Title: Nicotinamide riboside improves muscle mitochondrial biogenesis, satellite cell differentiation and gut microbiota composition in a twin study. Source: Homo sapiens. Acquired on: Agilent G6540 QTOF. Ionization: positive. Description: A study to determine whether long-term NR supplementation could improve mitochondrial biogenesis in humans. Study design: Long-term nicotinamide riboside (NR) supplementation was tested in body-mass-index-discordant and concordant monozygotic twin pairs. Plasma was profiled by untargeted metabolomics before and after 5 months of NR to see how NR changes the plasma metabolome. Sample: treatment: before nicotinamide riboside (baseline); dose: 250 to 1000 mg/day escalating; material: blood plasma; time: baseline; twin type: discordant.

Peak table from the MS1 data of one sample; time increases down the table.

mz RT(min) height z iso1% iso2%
227.175 0.09 1.6e3 - - -
133.076 0.11 5.8e2 - - -
127.085 0.11 4.2e2 - - -
280.241 0.11 4.1e2 - - -
123.055 0.12 4.5e2 - - -
176.143 0.13 6.0e2 - - -
364.144 0.13 5.3e2 - - -
107.070 0.13 4.9e2 - - -
373.280 0.13 3.7e2 - - -
336.322 0.14 2.2e3 - - -
266.222 0.14 8.7e2 - - -
125.071 0.14 4.3e2 - - -
435.180 0.14 3.7e2 - - -
410.346 0.15 5.8e2 - - -
356.077 0.15 4.7e2 - - -
146.061 0.15 4.3e2 - - -
508.547 0.15 4.2e2 - - -
716.551 0.15 4.1e2 - - -
367.376 0.15 3.8e2 - - -
319.287 0.16 5.5e2 - - -
252.207 0.16 4.8e2 - - -
312.160 0.17 7.9e2 - - -
294.209 0.17 4.5e2 - - -
121.088 0.17 4.4e2 - - -
290.284 0.17 4.2e2 - - -
316.319 0.18 9.1e2 - - -
272.235 0.18 5.2e2 - - -
306.279 0.18 4.7e2 - - -
144.138 0.18 4.5e2 - - -
149.022 0.18 4.4e2 - - -
466.374 0.19 4.6e2 - - -
346.132 0.19 3.8e2 - - -
629.505 0.20 4.7e2 - - -
166.123 0.20 4.1e2 - - -
300.291 0.20 3.8e2 - - -
238.192 0.20 3.8e2 - - -
124.040 0.21 5.2e2 - - -
230.176 0.21 4.0e2 - - -
421.352 0.21 3.9e2 - - -
200.165 0.22 5.5e2 - - -
340.263 0.22 5.0e2 - - -
440.378 0.23 7.9e2 - - -
337.143 0.23 7.6e2 - - -
115.086 0.23 4.9e2 - - -
244.265 0.23 4.9e2 - - -
786.201 0.23 3.9e2 - - -
392.342 0.23 3.9e2 - - -
159.157 0.24 1.0e3 - - -
277.201 0.24 7.9e2 - - -
349.296 0.24 6.2e2 - - -
372.347 0.24 5.3e2 - - -
197.129 0.24 5.1e2 - - -
133.081 0.24 4.7e2 - - -
279.161 0.24 4.2e2 - - -
737.216 0.24 4.0e2 - - -
169.129 0.24 3.7e2 - - -
334.309 0.25 7.9e2 - - -
239.081 0.25 7.7e2 - - -
74.096 0.25 7.2e2 - - -
198.184 0.25 5.7e2 - - -
245.192 0.25 4.9e2 - - -
363.314 0.26 6.7e2 - - -
262.254 0.27 7.8e2 - - -
251.186 0.27 5.1e2 - - -
746.561 0.27 4.8e2 - - -
242.151 0.27 3.8e2 - - -
235.132 0.27 3.7e2 - - -
214.183 0.28 7.1e2 - - -
234.098 0.28 5.7e2 - - -
223.990 0.28 5.6e2 - - -
142.097 0.28 4.9e2 - - -
185.164 0.28 4.4e2 - - -
240.154 0.28 4.1e2 - - -
213.145 0.29 5.8e2 - - -
454.374 0.29 5.4e2 - - -
659.509 0.29 4.7e2 - - -
528.436 0.29 4.7e2 - - -
298.046 0.29 4.0e2 - - -
266.223 0.30 8.6e2 - - -
111.055 0.30 6.5e2 - - -
257.223 0.30 6.3e2 - - -
214.179 0.30 6.0e2 - - -
110.059 0.30 4.4e2 - - -
128.107 0.30 4.2e2 - - -
213.194 0.31 6.2e2 - - -
256.266 0.31 5.2e2 - - -
224.132 0.31 4.9e2 - - -
155.117 0.32 6.3e2 - - -
226.122 0.32 6.0e2 - - -
344.227 0.32 4.2e2 - - -
124.038 0.32 3.7e2 - - -
258.209 0.33 5.5e2 - - -
230.174 0.33 5.2e2 - - -
410.345 0.33 5.0e2 - - -
150.074 0.33 4.9e2 - - -
422.350 0.34 7.1e2 - - -
312.155 0.34 6.5e2 - - -
290.284 0.34 6.4e2 - - -
152.118 0.34 5.0e2 - - -
196.149 0.34 4.0e2 - - -
89.060 0.35 6.5e2 - - -
239.082 0.35 6.4e2 - - -
256.262 0.35 6.3e2 - - -
172.956 0.35 3.7e2 - - -
285.298 0.36 8.1e2 - - -
138.102 0.36 5.3e2 - - -
218.077 0.36 3.7e2 - - -
227.173 0.37 1.6e3 - - -
209.162 0.37 6.2e2 - - -
453.347 0.37 4.9e2 - - -
349.293 0.37 4.6e2 - - -
309.228 0.37 3.9e2 - - -
257.222 0.38 8.8e2 - - -
170.129 0.38 4.1e2 - - -
123.055 0.38 3.9e2 - - -
322.286 0.39 1.0e3 - - -
79.990 0.39 5.5e2 - - -
898.785 0.43 1.9e3 - - -
846.756 0.43 1.5e3 - - -
894.755 0.43 1.4e3 - - -
367.336 0.44 2.0e3 - - -
922.785 0.44 1.7e3 - - -
529.427 0.44 1.4e3 - - -
756.414 0.45 2.1e3 - - -
385.348 0.45 1.8e3 - - -
474.271 0.46 2.0e3 - - -
475.377 0.46 1.2e3 - - -
214.181 0.46 1.2e3 - - -
601.472 0.46 1.1e3 - - -
493.388 0.47 2.1e3 - - -
541.452 0.47 2.1e3 - - -
293.210 0.47 1.6e3 - - -
600.319 0.47 1.5e3 - - -
378.324 0.47 1.4e3 - - -
333.207 0.48 2.1e3 - - -
357.207 0.48 2.0e3 - - -
272.129 0.48 1.9e3 - - -
454.374 0.48 1.6e3 - - -
117.092 0.48 1.6e3 - - -
636.358 0.48 1.4e3 - - -
229.200 0.48 1.4e3 - - -
239.162 0.48 1.3e3 - - -
59.060 0.48 1.1e3 - - -
331.130 0.49 2.2e3 - - -
457.335 0.49 2.0e3 - - -
752.375 0.49 1.8e3 - - -
150.128 0.49 1.7e3 - - -
335.222 0.49 1.6e3 - - -
575.315 0.49 1.6e3 - - -
321.243 0.49 1.3e3 - - -
923.012 0.49 1.1e3 - - -
293.118 0.50 2.0e3 - - -
560.467 0.50 1.6e3 - - -
339.190 0.50 1.5e3 - - -
378.212 0.50 1.2e3 - - -
234.222 0.50 8.9e2 - - -
268.173 0.51 1.7e3 - - -
810.410 0.51 1.5e3 - - -
638.334 0.51 1.4e3 - - -
227.171 0.52 2.0e3 - - -
206.191 0.52 1.6e3 - - -
882.435 0.52 1.5e3 1 55 -
708.345 0.52 1.5e3 - - -
940.474 0.52 1.2e3 1 54 -
838.410 0.52 1.2e3 - - -
494.261 0.52 1.0e3 - - -
129.102 0.52 8.7e2 - - -
1056.522 0.52 8.4e2 - - -
898.463 0.53 1.9e3 - - -
561.289 0.53 1.7e3 - - -
473.327 0.53 1.7e3 - - -
433.332 0.53 1.6e3 - - -
199.129 0.53 1.5e3 - - -
840.423 0.53 1.4e3 - - -
530.284 0.53 1.4e3 - - -
710.360 0.53 1.3e3 - - -
181.133 0.53 1.2e3 - - -
754.383 0.53 1.2e3 - - -
667.333 0.53 1.1e3 - - -
733.369 0.53 1.1e3 - - -
696.346 0.53 9.4e2 - - -
410.252 0.53 8.9e2 - - -
416.267 0.53 8.1e2 - - -
732.369 0.53 7.1e2 - - -
1013.503 0.53 5.9e2 - - -
540.447 0.54 2.0e3 - - -
768.399 0.54 1.6e3 - - -
105.954 0.54 1.5e3 - - -
475.219 0.54 1.5e3 - - -
884.446 0.54 1.5e3 1 47 -
1200.597 0.54 1.0e3 - - -
896.446 0.54 1.0e3 - - -
826.412 0.54 8.9e2 - - -
954.468 0.54 8.8e2 - - -
143.117 0.54 8.4e2 - - -
375.216 0.54 8.1e2 - - -
447.312 0.55 1.8e3 - - -
148.112 0.55 1.7e3 - - -
364.308 0.55 1.5e3 - - -
970.485 0.55 1.5e3 - - -
